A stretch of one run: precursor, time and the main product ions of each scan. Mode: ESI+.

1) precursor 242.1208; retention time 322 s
[224.097, 1000]
[225.155, 546]
[200.101, 260]
[184.158, 211]
[198.077, 195]
[180.998, 182]
[201.051, 178]
[204.873, 151]
[240.085, 141]
[147.000, 141]
[142.015, 133]
[206.120, 122]
[170.199, 102]
[197.076, 100]
[196.206, 98]
[168.022, 92]
[178.084, 91]
[123.083, 89]
[116.040, 62]
[179.125, 60]
[140.095, 60]
[223.182, 60]

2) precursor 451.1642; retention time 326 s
[395.050, 1000]
[433.183, 330]
[387.103, 281]
[442.752, 79]
[432.301, 37]
[391.082, 36]
[415.400, 21]

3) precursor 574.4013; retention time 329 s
[556.438, 1000]
[557.336, 873]
[488.500, 752]
[487.456, 377]
[555.615, 366]
[476.370, 361]
[514.208, 358]
[511.213, 343]
[481.082, 279]
[516.178, 278]
[486.673, 206]
[515.286, 196]
[545.467, 194]
[435.099, 191]
[442.491, 189]
[477.318, 188]
[489.548, 181]
[312.190, 180]
[539.231, 164]
[469.378, 158]
[157.068, 156]
[137.133, 152]

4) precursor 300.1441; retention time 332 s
[283.171, 1000]
[282.071, 561]
[225.127, 220]
[200.106, 210]
[271.918, 144]
[212.244, 124]
[215.044, 124]
[268.241, 122]
[229.952, 116]
[258.307, 113]
[240.197, 111]
[199.196, 105]
[176.047, 102]
[166.061, 96]
[223.201, 90]
[245.072, 87]
[156.044, 69]
[264.234, 66]
[138.125, 62]
[107.020, 62]
[93.102, 48]
[254.272, 47]

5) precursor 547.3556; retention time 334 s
[530.368, 1000]
[487.183, 776]
[529.327, 467]
[511.111, 186]
[488.428, 178]
[449.044, 177]
[538.720, 162]
[515.347, 136]
[489.378, 114]
[285.064, 100]
[463.151, 99]
[427.033, 79]
[415.216, 78]
[521.281, 74]
[429.244, 66]
[235.005, 65]
[471.121, 60]
[483.883, 60]
[305.218, 59]
[339.278, 52]
[505.995, 50]
[485.119, 49]

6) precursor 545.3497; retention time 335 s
[527.450, 1000]
[509.448, 623]
[459.548, 415]
[485.345, 408]
[357.220, 334]
[247.185, 277]
[401.376, 237]
[385.224, 229]
[457.426, 226]
[224.074, 219]
[461.518, 212]
[378.369, 207]
[229.044, 199]
[312.175, 199]
[323.971, 198]
[285.158, 190]
[460.305, 172]
[504.822, 159]
[394.690, 158]
[283.049, 150]
[237.301, 123]
[387.462, 118]

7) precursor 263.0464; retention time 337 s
[245.163, 1000]
[165.025, 112]
[149.102, 99]
[227.067, 94]
[163.127, 85]
[244.121, 76]
[189.066, 70]
[175.170, 65]
[246.046, 53]
[217.217, 50]
[121.135, 49]
[205.193, 39]
[203.177, 39]
[136.955, 39]
[127.087, 38]
[109.142, 38]
[147.057, 36]
[105.065, 35]
[135.172, 34]
[123.135, 32]
[151.046, 32]
[220.981, 30]

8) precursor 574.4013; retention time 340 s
[556.317, 1000]
[557.208, 508]
[487.239, 391]
[555.286, 322]
[529.442, 274]
[488.308, 259]
[516.166, 229]
[477.059, 215]
[485.195, 212]
[435.345, 185]
[539.269, 175]
[486.318, 159]
[431.272, 137]
[455.169, 132]
[327.242, 125]
[538.271, 119]
[517.263, 119]
[248.987, 117]
[330.027, 114]
[496.264, 112]
[187.074, 102]
[282.996, 102]

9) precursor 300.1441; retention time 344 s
[283.126, 1000]
[282.138, 653]
[240.011, 320]
[198.150, 275]
[242.136, 203]
[112.921, 129]
[110.053, 119]
[266.254, 119]
[272.103, 119]
[99.063, 111]
[225.864, 109]
[214.234, 102]
[264.184, 100]
[228.935, 92]
[271.092, 91]
[244.052, 84]
[182.982, 80]
[236.733, 77]
[252.990, 76]
[123.999, 76]
[209.078, 72]
[194.105, 71]

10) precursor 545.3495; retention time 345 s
[425.127, 1000]
[527.387, 636]
[485.259, 543]
[536.575, 343]
[339.325, 326]
[356.101, 309]
[495.288, 285]
[388.213, 284]
[513.331, 202]
[300.250, 189]
[447.396, 184]
[443.512, 174]
[487.309, 172]
[390.291, 164]
[180.937, 147]
[481.864, 142]
[157.011, 137]
[426.338, 131]
[195.030, 125]
[469.987, 124]
[528.356, 124]
[282.982, 123]

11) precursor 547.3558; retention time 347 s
[530.258, 1000]
[487.184, 782]
[529.304, 667]
[538.476, 397]
[511.246, 187]
[448.810, 149]
[488.254, 143]
[512.241, 139]
[473.237, 138]
[455.165, 107]
[411.111, 85]
[515.120, 83]
[460.263, 82]
[418.193, 79]
[459.191, 79]
[284.769, 78]
[344.165, 77]
[489.331, 75]
[454.032, 71]
[475.222, 68]
[329.230, 66]
[485.407, 59]

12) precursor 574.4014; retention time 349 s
[556.414, 1000]
[557.346, 956]
[524.852, 604]
[487.341, 552]
[488.375, 490]
[486.511, 357]
[389.828, 330]
[539.412, 309]
[431.277, 304]
[452.381, 294]
[292.912, 258]
[469.191, 244]
[555.448, 217]
[520.541, 207]
[530.497, 207]
[343.109, 186]
[483.446, 185]
[433.434, 183]
[420.445, 173]
[379.369, 172]
[321.262, 159]
[516.346, 157]

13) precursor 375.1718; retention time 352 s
[319.109, 1000]
[375.172, 638]
[263.047, 440]

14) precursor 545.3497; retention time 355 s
[527.400, 1000]
[528.322, 674]
[485.195, 412]
[323.200, 336]
[536.465, 321]
[526.370, 222]
[371.262, 219]
[184.050, 177]
[483.266, 174]
[299.292, 162]
[471.074, 156]
[355.189, 151]
[449.478, 141]
[501.450, 125]
[485.953, 115]
[435.358, 111]
[298.262, 106]
[487.112, 95]
[345.352, 91]
[484.381, 86]
[405.400, 78]
[206.141, 77]

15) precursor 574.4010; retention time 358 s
[487.345, 1000]
[556.469, 539]
[488.307, 444]
[565.214, 382]
[195.097, 333]
[557.318, 318]
[525.065, 310]
[318.215, 299]
[542.187, 297]
[420.517, 277]
[452.453, 249]
[513.366, 218]
[555.326, 180]
[295.215, 161]
[541.435, 144]
[520.477, 143]
[438.515, 131]
[427.184, 130]
[451.547, 115]
[538.522, 113]
[209.196, 111]
[273.264, 107]

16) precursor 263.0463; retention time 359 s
[245.219, 1000]
[135.142, 121]
[203.181, 96]
[150.889, 86]
[163.130, 78]
[165.138, 78]
[179.184, 74]
[205.055, 59]
[146.995, 57]
[221.171, 57]
[228.236, 52]
[207.139, 43]
[112.961, 27]
[231.166, 24]
[121.105, 24]

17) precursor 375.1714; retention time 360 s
[319.110, 1000]
[375.173, 629]
[263.047, 430]

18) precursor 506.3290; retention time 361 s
[377.178, 1000]
[433.241, 933]
[376.176, 557]
[489.304, 369]
[432.238, 279]
[375.171, 102]
[320.111, 45]
[184.073, 40]
[321.116, 34]
[241.866, 24]
[319.113, 24]
[342.413, 23]
[248.882, 22]

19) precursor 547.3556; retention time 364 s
[530.373, 1000]
[487.159, 980]
[529.405, 620]
[528.653, 272]
[488.141, 247]
[489.144, 157]
[538.667, 155]
[459.335, 131]
[448.958, 106]
[499.119, 96]
[479.150, 85]
[427.229, 84]
[411.248, 82]
[453.416, 80]
[515.197, 77]
[284.945, 73]
[431.244, 71]
[510.879, 69]
[458.419, 68]
[537.353, 64]
[473.268, 63]
[336.285, 60]

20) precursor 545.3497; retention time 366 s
[527.435, 1000]
[484.215, 245]
[528.341, 234]
[511.126, 210]
[457.347, 171]
[295.009, 161]
[509.124, 146]
[427.173, 126]
[460.998, 99]
[500.570, 95]
[489.212, 92]
[522.691, 80]
[239.199, 77]
[508.022, 74]
[267.181, 69]
[401.301, 67]
[498.221, 63]
[396.180, 61]
[486.358, 61]
[283.180, 57]
[413.096, 51]
[347.094, 50]

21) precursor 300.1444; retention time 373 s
[282.192, 1000]
[283.111, 994]
[264.236, 942]
[129.015, 635]
[167.185, 276]
[266.163, 271]
[240.085, 265]
[197.106, 168]
[183.200, 140]
[198.085, 127]
[206.108, 124]
[223.229, 124]
[114.102, 123]
[265.122, 116]
[109.040, 113]
[133.109, 109]
[207.001, 106]
[168.085, 96]
[241.280, 81]
[164.099, 80]
[255.283, 79]
[225.974, 76]

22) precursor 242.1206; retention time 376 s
[223.993, 1000]
[200.155, 615]
[225.112, 514]
[182.192, 475]
[206.170, 219]
[207.145, 135]
[143.083, 122]
[208.043, 107]
[146.139, 91]
[195.161, 78]
[197.234, 78]
[139.994, 72]
[124.002, 70]
[154.095, 69]
[192.239, 59]
[147.015, 45]
[185.063, 45]
[81.038, 44]
[169.119, 40]
[156.118, 40]
[169.895, 39]
[183.026, 38]

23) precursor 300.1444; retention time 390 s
[283.141, 1000]
[282.163, 849]
[240.110, 401]
[254.247, 285]
[265.333, 171]
[284.103, 166]
[114.952, 130]
[245.031, 120]
[205.170, 105]
[238.124, 103]
[268.101, 100]
[193.845, 95]
[258.146, 90]
[71.105, 81]
[244.277, 77]
[253.086, 76]
[214.999, 74]
[172.096, 74]
[236.175, 72]
[127.867, 68]
[95.119, 67]
[189.196, 66]

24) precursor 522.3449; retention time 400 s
[184.073, 1000]
[185.077, 377]
[186.078, 279]
[504.336, 40]
[104.107, 34]
[458.407, 25]
[522.347, 21]

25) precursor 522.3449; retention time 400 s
[504.328, 1000]
[184.034, 650]
[185.054, 297]
[186.063, 223]
[503.433, 56]
[486.452, 37]
[502.312, 32]
[468.375, 23]
[485.383, 21]

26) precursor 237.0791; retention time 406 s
[219.143, 1000]
[104.052, 427]
[191.204, 213]
[209.185, 149]
[218.206, 127]
[177.061, 124]
[219.986, 117]
[105.058, 112]
[179.226, 76]
[109.070, 66]
[81.085, 55]
[135.113, 53]
[127.056, 40]
[160.030, 39]
[181.169, 31]
[175.203, 31]
[201.150, 27]
[163.143, 27]
[159.201, 25]
[169.094, 25]
[95.102, 23]
[122.059, 22]

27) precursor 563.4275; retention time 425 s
[339.251, 1000]
[563.429, 332]
[247.167, 109]
[283.188, 31]
[147.047, 25]

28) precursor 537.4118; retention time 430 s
[339.270, 1000]
[519.301, 531]
[478.282, 259]
[520.142, 227]
[528.440, 217]
[477.249, 185]
[340.292, 158]
[321.156, 136]
[479.208, 102]
[501.439, 71]
[504.134, 59]
[491.270, 49]
[437.218, 47]
[407.319, 44]
[256.151, 40]
[449.345, 34]
[349.184, 33]
[309.185, 30]
[452.198, 30]
[500.830, 29]
[365.174, 27]
[505.293, 26]

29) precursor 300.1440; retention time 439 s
[282.237, 1000]
[283.258, 939]
[254.270, 271]
[160.101, 261]
[241.133, 197]
[240.224, 172]
[168.004, 127]
[198.118, 127]
[169.000, 109]
[205.258, 104]
[189.229, 103]
[268.060, 102]
[211.226, 101]
[170.170, 97]
[148.924, 96]
[272.223, 84]
[229.279, 72]
[258.970, 69]
[102.066, 62]
[244.250, 53]
[99.135, 47]
[242.160, 47]

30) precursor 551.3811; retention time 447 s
[492.308, 1000]
[146.982, 916]
[346.333, 538]
[551.381, 214]
[368.315, 57]

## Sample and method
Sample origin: Homo sapiens
Mass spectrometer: LTQ Velos ETD
Method: LC-MS/MS lipidomics positive mode
Clinical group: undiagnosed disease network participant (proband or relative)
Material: blood plasma
Dataset: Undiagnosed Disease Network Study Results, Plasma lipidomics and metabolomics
